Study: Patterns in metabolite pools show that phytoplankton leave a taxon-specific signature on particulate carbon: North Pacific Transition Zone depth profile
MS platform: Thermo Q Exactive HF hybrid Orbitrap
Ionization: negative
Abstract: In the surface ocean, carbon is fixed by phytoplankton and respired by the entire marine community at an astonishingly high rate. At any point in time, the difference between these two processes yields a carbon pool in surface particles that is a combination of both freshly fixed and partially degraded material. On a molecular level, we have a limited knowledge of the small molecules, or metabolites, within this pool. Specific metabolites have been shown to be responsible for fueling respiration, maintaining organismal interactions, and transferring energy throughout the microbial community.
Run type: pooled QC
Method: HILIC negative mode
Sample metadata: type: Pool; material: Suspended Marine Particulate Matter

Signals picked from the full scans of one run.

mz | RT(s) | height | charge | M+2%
61.003 | 802 | 2.9e5 | - | -
323.029 | 804 | 1.1e5 | - | -
91.039 | 806 | 1.1e5 | - | -
167.057 | 806 | 9.6e4 | - | -
226.054 | 806 | 8.7e4 | - | -
302.034 | 806 | 7.4e4 | - | -
60.974 | 808 | 1.8e5 | - | -
68.013 | 810 | 2.2e5 | - | -
107.043 | 810 | 1.8e5 | - | -
105.045 | 810 | 1.5e5 | - | -
121.051 | 810 | 1.5e5 | - | -
86.024 | 810 | 1.4e5 | - | -
118.040 | 810 | 1.2e5 | - | -
147.067 | 810 | 7.5e4 | - | -
61.003 | 811 | 3.0e5 | - | -
145.014 | 811 | 2.2e5 | - | -
223.798 | 813 | 2.5e5 | - | -
148.051 | 813 | 2.2e5 | - | -
163.062 | 813 | 1.6e5 | - | -
81.045 | 813 | 1.3e5 | - | -
74.024 | 813 | 9.5e4 | - | -
107.049 | 813 | 1.2e5 | - | -
199.170 | 814 | 7.3e4 | - | -
134.035 | 815 | 1.8e5 | - | -
61.010 | 816 | 1.7e5 | - | -
206.952 | 816 | 1.2e5 | - | -
60.974 | 817 | 1.8e5 | - | -
158.008 | 817 | 1.1e5 | - | -
61.027 | 818 | 3.1e5 | - | -
143.107 | 818 | 2.8e5 | - | -
82.029 | 818 | 2.3e5 | - | -
136.051 | 818 | 1.5e5 | - | -
82.040 | 818 | 1.3e5 | - | -
140.965 | 819 | 1.4e5 | - | -
93.034 | 820 | 3.2e5 | - | -
145.051 | 820 | 3.2e5 | - | -
150.067 | 820 | 1.8e5 | - | -
133.051 | 820 | 1.5e5 | - | -
138.019 | 820 | 1.1e5 | - | -
171.067 | 820 | 1.0e5 | - | -
61.004 | 821 | 1.7e5 | - | -
129.091 | 821 | 1.7e5 | - | -
225.796 | 821 | 1.6e5 | - | -
130.040 | 822 | 1.9e5 | - | -
124.051 | 822 | 1.3e5 | - | -
112.998 | 823 | 9.9e4 | - | -
60.948 | 824 | 3.0e5 | - | -
61.036 | 824 | 2.0e5 | - | -
93.960 | 824 | 1.1e5 | - | -
190.975 | 825 | 4.0e5 | - | -
170.996 | 825 | 1.3e5 | - | -
129.055 | 826 | 1.8e5 | - | -
74.024 | 826 | 9.6e4 | - | -
216.830 | 828 | 1.5e5 | - | -
172.976 | 829 | 1.4e5 | - | -
213.073 | 830 | 7.9e4 | - | -
116.934 | 831 | 4.3e5 | - | -
143.070 | 832 | 7.6e4 | - | -
221.801 | 833 | 2.0e5 | - | -
237.125 | 833 | 1.0e5 | - | -
60.974 | 834 | 1.6e5 | - | -
157.051 | 834 | 1.3e5 | - | -
214.833 | 835 | 3.5e5 | - | -
138.019 | 835 | 1.3e5 | - | -
123.055 | 835 | 1.1e5 | - | -
120.954 | 835 | 9.1e4 | - | -
64.000 | 836 | 1.1e5 | - | -
137.940 | 836 | 9.3e4 | - | -
81.045 | 838 | 1.3e5 | - | -
82.040 | 838 | 1.3e5 | - | -
206.952 | 838 | 1.2e5 | - | -
170.996 | 839 | 9.6e4 | - | -
86.024 | 839 | 9.5e4 | - | -
107.049 | 839 | 7.4e4 | - | -
212.835 | 840 | 3.1e5 | - | -
117.040 | 840 | 1.1e5 | - | -
213.073 | 840 | 9.8e4 | - | -
115.003 | 841 | 1.5e5 | - | -
100.970 | 842 | 9.2e4 | - | -
61.009 | 843 | 1.5e5 | - | -
112.998 | 843 | 9.6e4 | - | -
61.002 | 844 | 4.4e5 | - | -
103.003 | 844 | 4.4e5 | - | -
225.796 | 844 | 1.7e5 | - | -
124.051 | 844 | 1.3e5 | - | -
145.051 | 845 | 4.1e5 | - | -
120.056 | 845 | 2.7e5 | - | -
134.035 | 845 | 2.7e5 | - | -
131.036 | 845 | 2.5e5 | - | -
105.045 | 845 | 2.4e5 | - | -
133.051 | 845 | 1.8e5 | - | -
163.062 | 845 | 1.7e5 | - | -
171.067 | 845 | 1.6e5 | - | -
159.067 | 845 | 1.5e5 | - | -
98.024 | 845 | 1.2e5 | - | -
112.922 | 845 | 1.1e5 | - | -
68.013 | 847 | 2.2e5 | - | -
85.028 | 847 | 1.2e5 | - | -
167.836 | 847 | 1.2e5 | - | -
100.985 | 848 | 2.2e5 | - | -
87.008 | 850 | 2.0e5 | - | -
95.024 | 851 | 1.7e5 | - | -
81.045 | 851 | 1.6e5 | - | -
82.040 | 851 | 1.5e5 | - | -
74.024 | 851 | 1.1e5 | - | -
61.009 | 853 | 1.8e5 | - | -
192.972 | 853 | 1.5e5 | - | -
256.947 | 853 | 1.4e5 | - | -
108.937 | 853 | 8.9e4 | - | -
226.054 | 854 | 1.1e5 | - | -
133.984 | 855 | 2.4e5 | - | -
112.922 | 856 | 1.3e5 | - | -
191.975 | 857 | 1.6e5 | - | -
145.051 | 858 | 5.1e5 | - | -
131.036 | 858 | 4.5e5 | - | -
148.051 | 858 | 3.7e5 | - | -
136.051 | 858 | 3.3e5 | - | -
118.040 | 858 | 3.1e5 | - | -
171.067 | 858 | 3.1e5 | - | -
120.056 | 858 | 3.0e5 | - | -
134.035 | 858 | 2.6e5 | - | -
121.051 | 858 | 2.4e5 | - | -
61.036 | 858 | 2.3e5 | - | -
186.078 | 858 | 2.2e5 | - | -
150.067 | 858 | 1.9e5 | - | -
123.055 | 858 | 1.7e5 | - | -
167.836 | 858 | 1.0e5 | - | -
91.029 | 859 | 3.2e5 | - | -
60.974 | 859 | 1.9e5 | - | -
110.035 | 859 | 1.2e5 | - | -
134.981 | 860 | 2.2e5 | - | -
75.994 | 861 | 4.2e5 | - | -
225.796 | 861 | 1.1e5 | - | -
249.970 | 862 | 1.1e5 | - | -
76.990 | 864 | 3.9e5 | - | -
102.988 | 864 | 3.0e5 | - | -
148.961 | 864 | 1.7e5 | - | -
60.978 | 864 | 1.7e5 | - | -
98.024 | 865 | 1.6e5 | - | -
227.558 | 866 | 1.8e5 | - | -
87.044 | 867 | 2.9e5 | - | -
92.024 | 868 | 2.4e5 | - | -
82.029 | 868 | 1.9e5 | - | -
114.019 | 868 | 1.0e5 | - | -
68.013 | 868 | 1.7e5 | - | -
107.024 | 868 | 9.8e4 | - | -
121.040 | 868 | 9.5e4 | - | -
158.008 | 868 | 8.6e4 | - | -
350.868 | 870 | 1.2e5 | - | -
122.035 | 870 | 8.6e4 | - | -
124.051 | 871 | 1.2e5 | - | -
108.937 | 871 | 1.1e5 | - | -
118.903 | 871 | 9.0e4 | - | -
61.027 | 872 | 3.1e5 | - | -
246.058 | 872 | 9.3e4 | - | -
133.013 | 873 | 1.4e5 | - | -
154.906 | 875 | 4.9e5 | - | -
152.917 | 875 | 3.5e5 | - | -
318.858 | 878 | 3.5e5 | - | -
428.810 | 878 | 3.4e5 | - | -
217.898 | 878 | 4.3e5 | - | -
850.839 | 879 | 4.8e5 | - | -
642.821 | 879 | 3.7e5 | - | -
622.847 | 879 | 3.0e5 | - | -
121.044 | 880 | 5.3e5 | - | -
103.039 | 880 | 5.3e5 | - | -
91.021 | 880 | 4.2e5 | - | -
194.229 | 880 | 3.5e5 | - | -
96.870 | 881 | 4.9e5 | - | -
96.923 | 881 | 4.0e5 | - | -
61.017 | 881 | 3.6e5 | - | -
413.833 | 881 | 3.5e5 | - | -
174.937 | 883 | 4.5e5 | - | -
178.912 | 885 | 4.5e5 | - | -
97.965 | 885 | 4.1e5 | - | -
60.957 | 886 | 3.4e5 | - | -
96.984 | 887 | 3.6e5 | - | -
96.994 | 887 | 3.6e5 | - | -
194.977 | 887 | 3.4e5 | - | -
414.829 | 888 | 5.1e5 | - | -
232.874 | 888 | 4.1e5 | - | -
96.934 | 889 | 3.8e5 | - | -
510.800 | 889 | 3.3e5 | - | -
127.896 | 889 | 3.1e5 | - | -
194.229 | 889 | 2.8e5 | - | -
197.922 | 889 | 1.8e5 | - | -
91.029 | 894 | 5.2e5 | - | -
93.033 | 894 | 2.7e5 | - | -
413.833 | 897 | 3.3e5 | - | -
61.036 | 897 | 3.2e5 | - | -
227.562 | 898 | 5.2e5 | - | -
308.048 | 898 | 3.8e5 | - | -
195.629 | 899 | 2.7e5 | - | -
61.027 | 900 | 3.5e5 | - | -
217.898 | 902 | 3.2e5 | - | -
318.858 | 902 | 3.0e5 | - | -
510.800 | 902 | 2.9e5 | - | -
60.957 | 902 | 2.5e5 | - | -
194.979 | 902 | 1.7e5 | - | -
60.948 | 903 | 4.0e5 | - | -
